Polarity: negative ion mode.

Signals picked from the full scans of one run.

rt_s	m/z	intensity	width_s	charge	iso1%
1065	114.937	2.5e1	7	-	-
1068	776.561	4.2e1	7	-	-
1069	418.786	7.7e1	4	-	-
1069	145.897	3.1e1	8	-	-
1073	103.920	6.0e1	13	-	-
1075	262.856	5.5e1	14	-	-
1075	173.869	4.5e1	12	-	-
1075	539.712	4.3e1	4	-	-
1075	538.698	2.7e1	8	-	-
1076	146.937	1.2e2	13	-	-
1076	420.782	5.4e1	13	-	-
1076	336.858	5.4e1	6	-	-
1076	658.640	4.0e1	4	-	-
1076	689.634	3.5e1	12	-	-
1077	352.850	1.7e2	10	-	-
1077	307.850	1.2e2	7	-	-
1077	102.948	9.6e1	16	-	-
1077	190.925	9.3e1	9	-	-
1077	217.858	9.3e1	14	-	-
1077	570.701	6.4e1	8	-	-
1077	453.776	6.1e1	7	-	-
1077	263.863	4.7e1	12	-	-
1077	537.710	4.6e1	11	-	-
1077	644.624	4.1e1	10	-	-
1077	521.704	2.6e1	12	-	-
1078	307.855	1.1e2	13	-	-
1078	190.928	8.1e1	13	-	-
1078	541.704	7.6e1	8	-	-
1078	469.775	5.1e1	11	-	-
1078	395.774	4.1e1	14	-	-
1078	629.618	3.2e1	8	-	-
1079	218.863	4.6e1	13	-	-
1079	423.748	3.0e1	10	-	-
1079	669.590	2.6e1	6	-	-
1082	685.603	3.7e1	8	-	-
1082	215.826	2.7e1	9	-	-
1082	333.758	2.6e1	8	-	-
1083	146.896	5.6e1	26	-	-
1084	451.709	3.3e1	10	-	-
1084	143.897	3.1e1	13	-	-
1085	450.682	3.8e1	7	-	-
1085	404.707	3.1e1	15	-	-
1085	190.882	3.1e1	5	-	-
1085	216.827	2.7e1	9	-	-
1085	433.654	2.5e1	4	-	-
1086	301.789	3.4e1	8	-	-
1086	564.629	3.2e1	14	-	-
1086	359.714	3.2e1	22	-	-
1086	217.820	2.8e1	12	-	-
1087	599.568	3.0e1	6	-	-
1087	567.629	2.6e1	22	-	-
1088	304.784	6.9e1	34	-	-
1088	158.891	5.8e1	39	-	-
1088	361.716	4.4e1	15	-	-
1088	144.898	3.9e1	7	-	-
1088	519.617	3.2e1	5	-	-
1089	160.891	9.5e1	45	-	-
1089	161.892	6.8e1	54	-	-
1089	310.783	3.3e1	23	-	-
1089	363.714	3.1e1	7	-	-
1089	360.711	2.9e1	23	-	-
1089	298.786	2.7e1	21	-	-
1089	435.687	2.6e1	7	-	-
1089	453.676	2.6e1	14	-	-
1090	302.782	6.8e1	21	-	-
1090	307.782	4.5e1	17	-	-
1090	300.780	3.6e1	12	-	-
1090	140.899	2.7e1	29	-	-
1091	363.720	3.6e1	11	-	-
1092	304.787	7.3e1	6	-	-
1092	308.783	5.4e1	22	-	-
1093	360.717	3.9e1	12	-	-
1093	148.900	2.6e1	18	-	-
1094	305.785	5.7e1	13	-	-
1095	250.940	3.6e1	15	-	-
1098	361.709	3.1e1	8	-	-
1101	146.899	4.2e1	4	-	-
1101	303.786	3.9e1	6	-	-
1103	246.936	3.7e1	19	-	-
1104	247.937	2.7e1	34	-	-
1108	146.896	3.4e1	14	-	-
1109	248.938	4.2e1	26	-	-
1112	302.783	4.4e1	24	-	-
1112	306.785	3.5e1	29	-	-
1112	301.788	2.9e1	8	-	-
1113	250.944	3.8e1	6	-	-
1115	305.781	4.7e1	15	-	-
1116	146.901	2.9e1	21	-	-
1117	308.781	3.7e1	22	-	-
1117	301.784	2.7e1	15	-	-
1118	307.788	3.2e1	21	-	-
1128	248.936	4.8e1	23	-	-
1130	161.890	4.1e1	13	-	-
1133	146.898	3.4e1	27	-	-
1134	248.939	3.8e1	6	-	-
1138	308.786	3.8e1	8	-	-
1138	246.938	3.7e1	14	-	-
1144	305.785	3.2e1	5	-	-
1150	302.782	2.9e1	16	-	-
1153	305.787	3.2e1	12	-	-
